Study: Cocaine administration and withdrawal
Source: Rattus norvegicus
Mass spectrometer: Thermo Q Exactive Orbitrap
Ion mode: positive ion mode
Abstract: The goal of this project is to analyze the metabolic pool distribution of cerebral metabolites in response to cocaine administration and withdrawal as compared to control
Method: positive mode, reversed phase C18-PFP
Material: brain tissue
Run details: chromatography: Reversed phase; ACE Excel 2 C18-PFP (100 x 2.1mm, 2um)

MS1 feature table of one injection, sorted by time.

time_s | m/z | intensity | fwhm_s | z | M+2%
239 | 853.8 | 4.7e4 | 2 | - | -
239 | 971.2 | 3.6e4 | 2 | - | -
239 | 289.2 | 3.3e4 | 4 | - | -
239 | 887.5 | 1.3e5 | 5 | - | -
239 | 220.0 | 1.3e5 | 2 | - | -
239 | 841.6 | 6.6e4 | 3 | - | -
239 | 305.2 | 5.8e4 | 2 | - | -
239 | 779.0 | 3.9e4 | 3 | - | -
240 | 203.1 | 6.6e4 | 3 | - | -
240 | 857.5 | 3.9e4 | 3 | - | -
241 | 546.9 | 6.2e4 | 2 | - | -
241 | 538.4 | 5.5e4 | 1 | 1 | -
241 | 548.3 | 4.5e4 | 2 | 1 | -
241 | 242.1 | 3.8e4 | 4 | - | -
241 | 878.1 | 3.6e4 | 4 | - | -
242 | 299.3 | 4.8e4 | 2 | - | -
242 | 862.1 | 4.3e4 | 5 | - | -
242 | 298.3 | 4.2e4 | 2 | - | -
242 | 875.4 | 3.7e4 | 9 | - | -
242 | 374.3 | 3.9e4 | 4 | 1 | -
243 | 95.8 | 9.5e4 | 8 | - | -
243 | 578.1 | 8.5e4 | 3 | - | -
243 | 768.3 | 7.5e4 | 3 | 1 | -
243 | 568.9 | 7.5e4 | 2 | - | -
243 | 391.0 | 5.7e4 | 2 | - | -
243 | 794.3 | 4.0e4 | 4 | - | -
243 | 789.4 | 1.1e5 | 4 | - | -
243 | 726.8 | 4.0e4 | 2 | - | -
243 | 246.2 | 3.8e4 | 3 | - | -
243 | 802.2 | 3.5e4 | 5 | - | -
243 | 428.3 | 3.4e4 | 3 | - | -
244 | 957.6 | 1.4e5 | 2 | 1 | -
244 | 789.1 | 9.9e4 | 2 | - | -
244 | 969.5 | 4.1e4 | 2 | - | -
244 | 794.8 | 3.9e4 | 4 | - | -
244 | 951.8 | 1.3e5 | 2 | 1 | 18
244 | 956.7 | 5.6e4 | 2 | - | -
244 | 932.7 | 4.7e4 | 2 | - | -
244 | 803.1 | 4.0e4 | 3 | - | -
244 | 877.6 | 3.7e4 | 2 | - | -
244 | 981.5 | 3.7e4 | 4 | 1 | -
244 | 208.2 | 3.3e4 | 6 | - | -
244 | 958.2 | 5.9e4 | 4 | 1 | -
244 | 764.3 | 4.2e4 | 4 | - | -
245 | 405.7 | 8.2e4 | 2 | - | -
245 | 591.0 | 5.0e4 | 3 | - | -
245 | 857.6 | 3.6e4 | 2 | - | -
245 | 592.2 | 3.4e4 | 2 | - | -
245 | 975.3 | 7.1e4 | 6 | - | -
245 | 836.2 | 6.1e4 | 3 | - | -
245 | 916.9 | 4.8e4 | 4 | 1 | -
246 | 849.6 | 8.1e4 | 3 | - | -
246 | 852.4 | 5.7e4 | 3 | - | -
246 | 807.5 | 5.9e4 | 3 | - | -
246 | 815.7 | 5.7e4 | 3 | 1 | -
246 | 836.9 | 3.9e4 | 2 | - | -
246 | 144.3 | 3.8e4 | 3 | - | -
246 | 896.4 | 3.5e4 | 9 | - | -
246 | 848.5 | 3.5e4 | 2 | - | -
246 | 622.1 | 7.0e4 | 2 | - | -
247 | 420.5 | 1.0e5 | 2 | - | -
247 | 621.4 | 1.0e5 | 2 | - | -
247 | 129.2 | 7.0e4 | 3 | - | -
247 | 300.2 | 5.7e4 | 2 | - | -
247 | 422.0 | 5.4e4 | 3 | - | -
247 | 604.2 | 3.5e4 | 2 | - | -
247 | 301.3 | 4.4e4 | 3 | - | -
248 | 194.2 | 6.6e4 | 3 | - | -
248 | 170.3 | 6.3e4 | 3 | - | -
248 | 855.8 | 4.1e4 | 4 | - | -
248 | 156.1 | 3.8e4 | 2 | - | -
248 | 900.4 | 3.5e4 | 6 | - | -
248 | 848.1 | 1.5e5 | 3 | 1 | -
248 | 211.4 | 1.1e5 | 2 | - | -
248 | 862.0 | 5.7e4 | 2 | 1 | -
248 | 868.4 | 4.9e4 | 3 | - | -
248 | 920.8 | 4.5e4 | 3 | - | -
248 | 861.3 | 4.4e4 | 5 | - | -
248 | 934.2 | 4.0e4 | 3 | - | -
248 | 326.1 | 3.9e4 | 3 | - | -
248 | 959.6 | 3.6e4 | 3 | - | -
248 | 951.3 | 3.6e4 | 3 | - | -
248 | 865.1 | 3.5e4 | 8 | - | -
249 | 910.8 | 1.4e5 | 4 | - | -
249 | 858.5 | 1.0e5 | 2 | 1 | -
249 | 937.9 | 9.4e4 | 3 | - | -
249 | 929.2 | 9.0e4 | 3 | - | -
249 | 435.2 | 8.8e4 | 2 | - | -
249 | 925.8 | 6.4e4 | 4 | - | -
249 | 996.2 | 6.1e4 | 3 | - | -
249 | 984.7 | 4.5e4 | 4 | 1 | -
249 | 977.3 | 4.4e4 | 4 | - | -
249 | 946.3 | 4.3e4 | 4 | - | -
249 | 635.0 | 4.0e4 | 2 | - | -
249 | 866.7 | 3.8e4 | 4 | - | -
249 | 430.4 | 3.5e4 | 4 | 1 | -
249 | 851.8 | 3.4e4 | 2 | - | -
249 | 853.0 | 3.4e4 | 6 | - | -
249 | 759.0 | 3.4e4 | 3 | - | -
249 | 862.6 | 3.4e4 | 5 | - | -
249 | 837.7 | 3.3e4 | 4 | - | -
249 | 646.4 | 3.2e4 | 1 | - | -
249 | 926.9 | 1.4e5 | 3 | - | -
249 | 926.2 | 1.4e5 | 3 | - | -
249 | 923.1 | 1.1e5 | 4 | 1 | -
249 | 930.7 | 8.8e4 | 4 | - | -
249 | 955.8 | 8.4e4 | 2 | 1 | -
249 | 928.4 | 8.0e4 | 3 | - | -
249 | 745.4 | 7.3e4 | 2 | - | -
249 | 912.2 | 6.2e4 | 4 | - | -
249 | 911.3 | 6.1e4 | 4 | - | -
249 | 996.8 | 5.8e4 | 4 | 1 | -
249 | 899.5 | 5.7e4 | 4 | - | -
249 | 990.5 | 5.1e4 | 4 | - | -
249 | 853.6 | 5.0e4 | 7 | 1 | -
249 | 948.0 | 4.6e4 | 4 | 1 | -
249 | 820.1 | 4.4e4 | 3 | - | -
249 | 834.6 | 4.2e4 | 6 | - | -
249 | 788.7 | 3.9e4 | 2 | - | -
249 | 979.8 | 3.8e4 | 3 | - | -
249 | 752.2 | 3.6e4 | 2 | - | -
249 | 748.4 | 3.6e4 | 3 | - | -
249 | 886.0 | 3.3e4 | 3 | - | -
249 | 813.1 | 1.5e5 | 4 | - | -
249 | 894.2 | 1.4e5 | 3 | 1 | -
249 | 930.2 | 1.1e5 | 4 | 1 | -
249 | 881.0 | 8.3e4 | 3 | - | -
249 | 845.0 | 7.9e4 | 4 | - | -
249 | 835.4 | 6.8e4 | 3 | - | -
249 | 952.5 | 6.8e4 | 3 | - | -
249 | 879.9 | 6.8e4 | 3 | - | -
249 | 814.6 | 5.8e4 | 2 | 1 | -
249 | 839.4 | 5.7e4 | 4 | - | -
249 | 994.0 | 5.3e4 | 3 | - | -
249 | 818.0 | 4.8e4 | 4 | - | -
249 | 902.0 | 4.8e4 | 8 | 1 | -
249 | 893.1 | 4.6e4 | 3 | - | -
249 | 919.6 | 4.5e4 | 4 | - | -
249 | 831.5 | 4.4e4 | 2 | 1 | -
249 | 792.6 | 3.6e4 | 4 | - | -
250 | 975.6 | 1.4e5 | 3 | - | -
250 | 812.7 | 8.3e4 | 4 | - | -
250 | 844.3 | 7.5e4 | 3 | - | -
250 | 878.9 | 6.1e4 | 5 | - | -
250 | 851.4 | 6.0e4 | 4 | - | -
250 | 903.4 | 5.9e4 | 3 | 1 | -
250 | 796.7 | 5.2e4 | 3 | - | -
250 | 795.6 | 5.1e4 | 3 | - | -
250 | 902.4 | 5.0e4 | 3 | - | -
250 | 794.1 | 4.4e4 | 4 | - | -
250 | 798.8 | 4.3e4 | 3 | - | -
250 | 968.0 | 3.5e4 | 4 | - | -
250 | 833.5 | 3.3e4 | 4 | - | -
250 | 843.6 | 7.2e4 | 5 | - | -
250 | 829.5 | 7.0e4 | 3 | - | -
250 | 656.9 | 6.8e4 | 1 | - | -
250 | 443.8 | 5.7e4 | 2 | - | -
250 | 735.3 | 3.8e4 | 2 | - | -
250 | 445.0 | 3.7e4 | 3 | - | -
250 | 788.2 | 3.4e4 | 4 | - | -
251 | 665.6 | 1.2e5 | 2 | - | -
251 | 449.7 | 1.0e5 | 2 | - | -
251 | 426.4 | 9.9e4 | 3 | - | -
251 | 845.9 | 6.1e4 | 2 | - | -
251 | 942.0 | 5.4e4 | 3 | - | -
251 | 886.7 | 4.8e4 | 4 | - | -
251 | 735.9 | 4.1e4 | 3 | - | -
251 | 986.1 | 7.8e4 | 2 | - | -
251 | 346.3 | 5.6e4 | 3 | - | -
251 | 729.9 | 4.6e4 | 3 | - | -
251 | 783.3 | 4.0e4 | 3 | - | -
252 | 458.7 | 5.3e4 | 2 | - | -
252 | 890.3 | 3.4e4 | 7 | - | -
252 | 687.5 | 1.5e5 | 2 | - | -
252 | 466.1 | 4.6e4 | 2 | - | -
252 | 214.1 | 4.4e4 | 3 | - | -
252 | 826.9 | 4.0e4 | 5 | - | -
252 | 453.2 | 4.0e4 | 2 | 1 | -
252 | 940.9 | 3.3e4 | 2 | - | -
252 | 876.0 | 7.2e4 | 2 | 1 | -
252 | 827.3 | 6.0e4 | 3 | 1 | -
252 | 810.5 | 5.8e4 | 3 | - | -
252 | 891.5 | 5.3e4 | 3 | - | -
252 | 893.1 | 5.1e4 | 3 | - | -
252 | 977.7 | 4.3e4 | 3 | - | -
252 | 898.4 | 3.9e4 | 5 | - | -
252 | 832.2 | 3.7e4 | 2 | - | -
252 | 447.4 | 3.5e4 | 2 | - | -
252 | 459.8 | 3.4e4 | 3 | - | -
253 | 785.8 | 6.9e4 | 5 | - | -
253 | 881.4 | 6.7e4 | 4 | - | -
253 | 821.3 | 5.6e4 | 3 | - | -
253 | 824.1 | 5.3e4 | 3 | - | -
253 | 832.8 | 5.2e4 | 2 | - | -
253 | 224.2 | 5.1e4 | 3 | - | -
253 | 789.5 | 4.4e4 | 10 | - | -
253 | 901.2 | 3.9e4 | 3 | - | -
253 | 826.4 | 3.7e4 | 3 | - | -
253 | 823.3 | 3.6e4 | 4 | - | -
253 | 905.4 | 3.5e4 | 4 | 1 | -
